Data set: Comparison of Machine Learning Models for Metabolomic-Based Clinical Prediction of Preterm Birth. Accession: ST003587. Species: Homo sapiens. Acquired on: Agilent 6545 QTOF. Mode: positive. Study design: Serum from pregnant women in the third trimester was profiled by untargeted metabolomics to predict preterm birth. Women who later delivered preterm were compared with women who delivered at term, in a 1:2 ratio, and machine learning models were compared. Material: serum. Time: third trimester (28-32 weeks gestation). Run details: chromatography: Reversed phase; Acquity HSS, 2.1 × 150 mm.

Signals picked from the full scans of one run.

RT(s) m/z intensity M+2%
252 275.138 8.8e2 -
252 291.167 1.9e3 -
252 345.179 1.5e3 -
252 197.115 1.0e3 -
252 540.271 7.1e2 -
252 654.361 6.7e2 -
252 301.152 5.0e2 -
252 210.170 4.9e2 -
253 117.091 6.7e2 -
253 213.012 5.8e2 -
253 231.098 5.7e2 -
253 204.099 5.0e2 -
253 294.085 6.7e2 -
254 407.188 1.0e3 -
254 269.136 2.1e3 -
254 123.081 9.4e2 -
254 288.180 7.7e2 -
254 769.435 5.6e2 -
254 538.300 5.0e2 -
254 811.455 3.0e3 -
254 415.512 2.1e3 -
254 217.098 1.2e3 -
254 116.106 7.4e2 -
254 778.445 6.8e2 -
254 659.360 5.5e2 -
255 614.780 2.1e3 -
255 311.885 1.2e3 -
255 610.320 1.1e3 -
255 402.862 1.0e3 -
255 727.436 9.8e2 -
255 513.302 8.8e2 -
255 287.145 7.7e2 -
255 622.763 7.2e2 -
255 312.137 6.8e2 -
255 136.562 5.9e2 -
255 116.550 6.8e2 -
255 625.771 6.5e2 -
255 380.253 4.8e2 -
255 670.377 2.4e3 -
255 353.491 9.4e2 -
255 361.152 9.3e2 -
255 207.063 8.9e2 -
255 521.749 8.8e2 -
255 345.082 5.8e2 -
255 229.104 2.0e3 -
255 635.351 2.0e3 -
255 705.393 2.0e3 -
255 497.272 2.0e3 -
255 950.517 7.7e2 -
255 477.230 7.5e2 -
255 714.402 5.7e2 -
256 463.529 1.9e3 -
256 450.880 1.2e3 -
256 347.899 1.1e3 -
256 233.126 6.3e2 -
256 694.789 5.6e2 -
256 889.513 5.1e2 -
256 686.807 1.6e3 -
256 765.417 1.4e3 -
256 668.361 7.8e2 -
256 258.169 7.5e2 -
256 303.156 1.1e3 -
256 290.165 1.1e3 -
256 723.402 8.7e2 -
256 348.150 8.6e2 -
256 671.380 7.5e2 -
256 643.291 5.8e2 -
256 326.140 5.5e2 -
256 267.178 5.0e2 -
256 253.142 4.9e2 -
257 706.395 8.0e2 -
257 434.519 5.5e2 -
257 287.141 4.9e2 -
257 208.095 1.2e3 -
257 177.052 1.1e3 -
257 169.086 8.9e2 -
257 768.848 6.8e2 -
257 179.155 5.5e2 -
257 191.068 1.7e3 -
257 245.135 1.2e3 -
257 297.190 1.1e3 -
257 364.222 1.1e3 -
257 391.192 4.9e2 -
258 175.034 2.0e3 -
258 372.220 6.7e2 -
258 224.126 9.6e2 -
258 273.130 6.8e2 -
258 498.275 6.6e2 -
258 135.080 6.0e2 -
258 212.128 5.9e2 -
258 194.115 2.0e3 -
258 552.314 1.7e3 -
258 513.268 6.5e2 -
259 574.358 8.9e2 -
259 254.174 5.3e2 -
259 123.081 5.0e2 -
259 170.096 6.8e2 -
259 415.252 4.8e2 -
259 363.198 2.9e3 -
259 560.312 5.7e2 -
